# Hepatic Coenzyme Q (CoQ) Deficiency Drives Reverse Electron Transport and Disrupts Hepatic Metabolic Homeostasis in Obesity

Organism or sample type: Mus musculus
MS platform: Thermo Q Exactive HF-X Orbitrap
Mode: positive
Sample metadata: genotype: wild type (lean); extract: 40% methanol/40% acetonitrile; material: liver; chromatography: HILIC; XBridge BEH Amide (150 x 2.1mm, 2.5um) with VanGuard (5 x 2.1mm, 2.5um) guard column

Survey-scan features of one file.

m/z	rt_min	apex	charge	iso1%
278.930	2.54	1.9e4	-	-
231.084	2.54	1.8e4	-	-
113.108	2.56	6.1e4	-	-
402.113	2.56	6.1e4	-	-
189.052	2.56	4.5e4	-	-
401.119	2.56	4.3e4	-	-
150.113	2.56	3.3e4	-	-
290.086	2.56	3.3e4	-	-
97.077	2.56	3.3e4	-	-
422.098	2.56	2.3e4	-	-
269.101	2.59	9.5e4	-	-
191.023	2.59	3.8e4	-	-
214.893	2.59	3.1e4	-	-
196.154	2.59	2.8e4	-	-
196.865	2.59	2.4e4	-	-
161.165	2.59	2.2e4	-	-
138.907	2.61	2.7e4	-	-
330.137	2.61	2.7e4	-	-
177.112	2.63	1.8e5	-	-
152.071	2.63	8.3e4	1	11
176.023	2.63	5.4e4	-	-
156.934	2.63	5.1e4	-	-
304.212	2.63	4.1e4	-	-
292.158	2.63	4.0e4	-	-
112.051	2.63	3.0e4	-	-
117.114	2.63	2.3e4	-	-
368.718	2.63	2.1e4	-	-
263.139	2.63	1.9e4	-	-
80.949	2.65	2.1e5	-	-
166.072	2.65	1.4e5	-	-
136.048	2.65	1.1e5	-	-
190.848	2.65	1.1e5	-	-
316.212	2.65	1.0e5	1	17
192.845	2.65	9.4e4	-	-
250.804	2.65	7.5e4	-	-
258.170	2.65	7.3e4	-	-
248.807	2.65	6.7e4	-	-
308.762	2.65	4.9e4	-	-
577.281	2.65	3.5e4	-	-
306.765	2.65	3.4e4	-	-
310.759	2.65	3.3e4	-	-
252.801	2.65	3.3e4	-	-
194.842	2.65	3.2e4	-	-
233.872	2.65	3.1e4	-	-
231.875	2.65	2.7e4	-	-
196.083	2.65	2.6e4	-	-
195.018	2.65	1.9e4	-	-
130.086	2.68	2.1e5	1	7
175.913	2.68	1.2e5	-	-
113.035	2.68	1.0e5	-	-
197.961	2.68	6.9e4	-	-
192.050	2.68	5.3e4	-	-
115.064	2.68	2.9e4	-	-
199.958	2.68	2.4e4	-	-
191.927	2.68	2.3e4	-	-
160.133	2.68	2.3e4	-	-
377.145	2.70	7.4e4	-	-
186.971	2.70	2.9e4	-	-
138.043	2.70	2.5e4	-	-
159.028	2.70	2.5e4	-	-
268.881	2.70	2.3e4	-	-
189.039	2.70	2.2e4	-	-
174.040	2.70	2.1e4	-	-
117.955	2.72	1.3e5	-	-
168.961	2.72	1.1e5	-	-
174.995	2.72	9.1e4	-	-
132.984	2.72	7.5e4	-	-
170.958	2.72	6.7e4	-	-
713.067	2.72	4.5e4	-	-
711.070	2.72	3.4e4	-	-
715.064	2.72	3.1e4	-	-
176.992	2.72	3.0e4	-	-
266.884	2.72	2.5e4	-	-
718.022	2.72	2.5e4	-	-
179.064	2.72	2.4e4	-	-
273.947	2.72	2.2e4	-	-
177.910	2.72	2.1e4	-	-
134.981	2.72	2.1e4	-	-
188.968	2.72	1.8e4	-	-
173.916	2.74	1.8e5	-	-
198.011	2.74	4.9e4	-	-
132.890	2.74	4.8e4	-	-
133.968	2.74	3.7e4	-	-
271.092	2.74	3.6e4	-	-
134.887	2.74	3.4e4	-	-
224.077	2.74	3.4e4	-	-
214.943	2.74	2.6e4	-	-
242.087	2.74	2.5e4	-	-
337.142	2.74	2.3e4	-	-
206.066	2.74	2.1e4	-	-
285.813	2.74	2.0e4	-	-
104.071	2.74	1.9e4	-	-
122.081	2.77	1.2e5	-	-
146.081	2.77	3.7e4	-	-
142.086	2.79	1.5e5	1	7
82.946	2.79	6.4e4	-	-
366.721	2.79	2.9e4	-	-
126.066	2.79	2.5e4	-	-
247.043	2.81	1.3e5	-	-
141.999	2.81	6.4e4	-	-
200.139	2.81	2.6e4	-	-
123.989	2.81	1.8e4	-	-
216.890	2.81	1.8e4	-	-
196.927	2.84	3.1e4	-	-
220.888	2.84	2.5e4	-	-
154.134	2.84	2.3e4	-	-
116.986	2.86	6.9e4	-	-
160.108	2.88	1.8e4	-	-
240.102	2.91	2.2e5	1	15
444.080	2.91	1.1e5	-	-
284.207	2.91	4.4e4	-	-
446.077	2.91	2.9e4	-	-
530.296	2.91	2.6e4	-	-
520.066	2.91	2.4e4	-	-
257.019	2.93	1.1e5	-	-
279.001	2.93	8.7e4	-	-
240.181	2.93	6.4e4	-	-
224.997	2.93	4.8e4	-	-
236.991	2.93	4.8e4	-	-
142.983	2.93	4.1e4	-	-
302.963	2.93	3.6e4	-	-
361.004	2.93	3.1e4	-	-
275.030	2.93	2.8e4	-	-
238.025	2.93	2.8e4	-	-
308.979	2.93	2.6e4	-	-
359.125	2.93	1.9e4	-	-
342.955	2.95	2.5e4	-	-
129.102	2.97	7.2e4	-	-
146.027	2.97	6.4e4	-	-
270.957	2.97	2.5e4	-	-
112.051	3.00	7.7e4	-	-
268.152	3.00	3.6e4	-	-
261.905	3.00	2.7e4	-	-
156.979	3.00	2.6e4	-	-
99.979	3.00	2.2e4	-	-
271.964	3.02	3.3e4	-	-
290.914	3.02	2.7e4	-	-
250.080	3.02	1.9e4	-	-
267.968	3.04	1.1e5	-	-
288.916	3.04	6.6e4	-	-
213.970	3.04	2.6e4	-	-
210.134	3.07	3.6e4	-	-
278.938	3.07	2.5e4	-	-
259.907	3.07	2.4e4	-	-
140.033	3.07	2.2e4	-	-
345.002	3.07	2.0e4	-	-
178.961	3.07	1.8e4	-	-
310.904	3.09	6.2e4	-	-
144.951	3.09	2.7e4	-	-
384.977	3.09	2.0e4	-	-
226.988	3.11	5.2e4	-	-
326.935	3.11	4.3e4	-	-
350.896	3.11	3.6e4	-	-
278.908	3.11	3.3e4	-	-
386.890	3.11	3.0e4	-	-
328.233	3.11	1.9e4	-	-
339.971	3.11	1.8e4	-	-
102.103	3.13	8.3e4	-	-
320.918	3.13	4.4e4	-	-
250.949	3.13	2.2e4	-	-
217.046	3.13	1.9e4	-	-
244.932	3.15	1.2e5	-	-
286.918	3.15	6.0e4	-	-
192.888	3.15	5.0e4	-	-
368.946	3.15	3.9e4	-	-
302.196	3.15	2.0e4	-	-
140.999	3.17	2.9e4	-	-
227.035	3.17	2.6e4	-	-
182.026	3.17	2.5e4	-	-
202.922	3.20	1.4e5	-	-
276.940	3.20	8.9e4	-	-
185.959	3.20	8.3e4	-	-
162.929	3.20	8.1e4	-	-
296.957	3.20	7.9e4	-	-
132.102	3.20	4.8e4	-	-
378.960	3.20	4.6e4	-	-
280.954	3.20	3.4e4	-	-
166.052	3.20	3.3e4	-	-
145.014	3.20	3.2e4	-	-
102.128	3.20	2.9e4	-	-
181.974	3.20	2.3e4	-	-
198.951	3.20	2.2e4	-	-
279.942	3.20	2.1e4	-	-
102.034	3.20	2.0e4	-	-
343.004	3.20	1.9e4	-	-
426.883	3.20	1.8e4	-	-
220.971	3.23	2.5e5	-	-
268.893	3.23	7.2e4	-	-
168.946	3.23	7.1e4	-	-
255.981	3.23	5.1e4	-	-
162.993	3.23	3.9e4	-	-
274.910	3.23	3.6e4	-	-
280.926	3.23	2.8e4	-	-
344.880	3.23	2.7e4	-	-
203.035	3.23	2.6e4	-	-
238.915	3.23	2.5e4	-	-
334.865	3.23	2.3e4	-	-
318.900	3.23	2.2e4	-	-
127.112	3.23	1.9e4	-	-
171.960	3.23	1.8e4	-	-
302.974	3.25	1.4e5	1	8
158.997	3.25	1.1e5	-	-
286.943	3.25	8.5e4	-	-
420.971	3.25	8.0e4	-	-
187.957	3.25	5.0e4	-	-
281.952	3.25	2.3e4	-	-
460.963	3.25	2.1e4	-	-
266.975	3.25	2.0e4	-	-
308.886	3.25	1.9e4	-	-
138.968	3.27	1.8e5	-	-
338.968	3.27	1.6e5	-	-
179.995	3.27	5.8e4	-	-
174.039	3.27	3.7e4	-	-
214.954	3.27	3.6e4	-	-
247.004	3.27	3.1e4	-	-
152.057	3.27	3.0e4	-	-
184.971	3.27	2.8e4	-	-
402.921	3.27	2.5e4	-	-
140.032	3.27	2.5e4	-	-
183.025	3.27	2.5e4	-	-
502.974	3.27	2.3e4	-	-
278.956	3.27	2.3e4	-	-
172.944	3.27	2.0e4	-	-
164.057	3.27	2.0e4	-	-
344.985	3.29	2.0e5	1	9
160.076	3.29	1.8e5	1	11
204.940	3.29	1.5e5	-	-
96.958	3.29	6.0e4	-	-
362.929	3.29	4.7e4	-	-
269.088	3.29	4.0e4	-	-
177.102	3.29	3.7e4	-	-
182.026	3.29	2.2e4	-	-
444.932	3.29	2.0e4	-	-
291.070	3.32	1.7e5	-	-
268.998	3.32	1.5e5	-	-
269.966	3.32	9.7e4	-	-
307.044	3.32	5.6e4	-	-
146.118	3.34	1.7e5	-	-
177.007	3.34	9.8e4	-	-
426.988	3.34	4.7e4	-	-
206.089	3.34	2.5e4	-	-
374.858	3.34	2.3e4	-	-
392.907	3.34	2.2e4	-	-
297.991	3.36	1.4e5	-	-
160.133	3.36	3.1e4	-	-
176.983	3.36	3.0e4	-	-
264.126	3.41	4.4e4	-	-
297.202	3.41	4.3e4	-	-
332.985	3.41	3.8e4	-	-
144.950	3.41	3.3e4	-	-
139.972	3.41	2.8e4	-	-
292.992	3.43	2.0e5	-	-
164.007	3.43	1.4e5	-	-
250.941	3.43	8.1e4	-	-
252.940	3.43	8.0e4	-	-
250.982	3.43	7.2e4	-	-
374.995	3.43	5.2e4	-	-
368.978	3.43	4.8e4	-	-
286.975	3.43	2.7e4	-	-
180.032	3.43	2.6e4	-	-
450.981	3.43	2.3e4	-	-
272.963	3.43	1.9e4	-	-
430.126	3.45	6.4e4	-	-
217.006	3.45	4.9e4	-	-
120.982	3.45	4.1e4	-	-
190.961	3.45	4.0e4	-	-
398.989	3.45	3.5e4	-	-
138.993	3.45	3.3e4	-	-
208.971	3.45	3.1e4	-	-
356.978	3.45	2.8e4	-	-
228.962	3.45	2.8e4	-	-
232.089	3.45	2.6e4	-	-
452.960	3.45	2.0e4	-	-
234.950	3.45	1.9e4	-	-
480.992	3.45	1.8e4	-	-
130.086	3.47	2.5e5	-	-
229.000	3.47	1.7e5	-	-
252.016	3.47	1.2e5	-	-
188.023	3.47	8.1e4	-	-
282.026	3.47	6.2e4	-	-
405.006	3.47	3.6e4	-	-
188.176	3.47	3.6e4	-	-
435.016	3.47	3.4e4	-	-
346.964	3.47	3.1e4	-	-
207.018	3.47	2.9e4	-	-
328.002	3.47	2.7e4	-	-
459.010	3.47	2.4e4	-	-
196.108	3.47	2.3e4	-	-
456.998	3.47	2.1e4	-	-
375.851	3.47	2.1e4	-	-
241.156	3.47	1.9e4	-	-
115.087	3.47	1.9e4	-	-
234.197	3.47	1.8e4	-	-
511.003	3.47	1.8e4	-	-
323.003	3.49	1.6e5	1	11
170.013	3.49	1.5e5	-	-
241.000	3.49	1.4e5	-	-
189.007	3.49	1.0e5	-	-
353.013	3.49	8.4e4	-	-
259.010	3.49	8.1e4	-	-
168.979	3.49	7.8e4	-	-
156.985	3.49	7.7e4	-	-
247.017	3.49	7.0e4	-	-
85.029	3.49	6.7e4	-	-
326.844	3.49	4.9e4	-	-
210.005	3.49	3.6e4	-	-
287.009	3.49	3.4e4	-	-
215.969	3.49	3.4e4	-	-
429.000	3.49	3.3e4	-	-
150.977	3.49	2.5e4	-	-
186.989	3.49	2.5e4	-	-
329.020	3.49	2.0e4	-	-
449.337	3.49	1.8e4	-	-
74.097	3.51	2.1e5	1	8
280.992	3.51	8.7e4	-	-
233.152	3.51	5.4e4	-	-
152.949	3.51	4.3e4	-	-
152.071	3.51	4.3e4	-	-
386.989	3.51	4.1e4	-	-
230.034	3.51	4.0e4	-	-
377.849	3.51	3.4e4	-	-
352.981	3.51	3.0e4	-	-
222.112	3.51	2.8e4	-	-
240.967	3.51	2.8e4	-	-
154.947	3.51	2.5e4	-	-
229.050	3.51	2.4e4	-	-
288.088	3.51	1.8e4	-	-
362.995	3.51	1.8e4	-	-
195.063	3.53	5.4e4	-	-
252.079	3.53	4.2e4	-	-
280.960	3.53	3.7e4	-	-
149.019	3.53	3.5e4	-	-
379.847	3.53	2.4e4	-	-
166.086	3.53	2.0e4	-	-
346.233	3.53	1.8e4	-	-
196.154	3.53	1.8e4	-	-
277.105	3.56	1.8e5	-	-
321.131	3.56	8.5e4	-	-
322.847	3.56	7.4e4	-	-
232.971	3.56	7.4e4	-	-
225.207	3.56	6.0e4	-	-
316.953	3.56	3.8e4	-	-
299.009	3.56	2.3e4	-	-
253.176	3.60	3.5e4	-	-
122.980	3.60	1.9e4	-	-
254.938	3.60	1.9e4	-	-
278.108	3.64	2.1e4	-	-
268.998	3.66	1.6e5	-	-
286.943	3.66	7.7e4	-	-
219.109	3.66	6.1e4	-	-
378.960	3.66	4.1e4	-	-
362.929	3.66	3.7e4	-	-
112.051	3.69	1.4e5	-	-
266.075	3.69	6.2e4	-	-
420.971	3.69	5.4e4	-	-
244.093	3.69	5.4e4	-	-
177.981	3.69	2.6e4	-	-
266.974	3.69	2.0e4	-	-
214.954	3.71	2.7e4	-	-
345.988	3.73	2.2e4	-	-
249.061	3.75	3.8e4	-	-
149.019	3.75	3.6e4	-	-
247.004	3.75	2.6e4	-	-
175.985	3.78	5.4e4	-	-
303.065	3.78	2.3e4	-	-
146.060	3.78	2.2e4	-	-
402.921	3.78	2.1e4	-	-
384.977	3.78	1.9e4	-	-
338.968	3.80	1.4e5	-	-
242.100	3.80	5.6e4	-	-
320.918	3.80	3.9e4	-	-
145.015	3.80	3.0e4	-	-
276.181	3.80	3.0e4	-	-
146.118	3.80	2.8e4	-	-
203.035	3.80	2.7e4	-	-
130.933	3.80	1.9e4	-	-
220.118	3.82	1.6e5	-	-
255.981	3.82	4.1e4	-	-
140.997	3.82	2.8e4	-	-
502.974	3.82	1.8e4	-	-
120.102	3.84	2.4e5	-	-
176.128	3.87	1.1e5	-	-
149.060	3.87	3.4e4	-	-
368.039	3.87	3.3e4	-	-
326.029	3.87	3.1e4	-	-
245.060	3.87	3.0e4	-	-
257.074	3.87	2.1e4	-	-
292.053	3.87	2.1e4	-	-
213.970	3.87	2.1e4	-	-
392.000	3.87	1.8e4	-	-
210.050	3.89	2.1e5	1	9
344.985	3.89	1.7e5	-	-
185.959	3.89	9.4e4	-	-
286.036	3.89	8.1e4	-	-
103.055	3.89	7.6e4	-	-
264.054	3.89	7.5e4	-	-
263.985	3.89	6.0e4	-	-
250.043	3.89	3.4e4	-	-
118.065	3.89	3.4e4	-	-
244.026	3.89	3.3e4	-	-
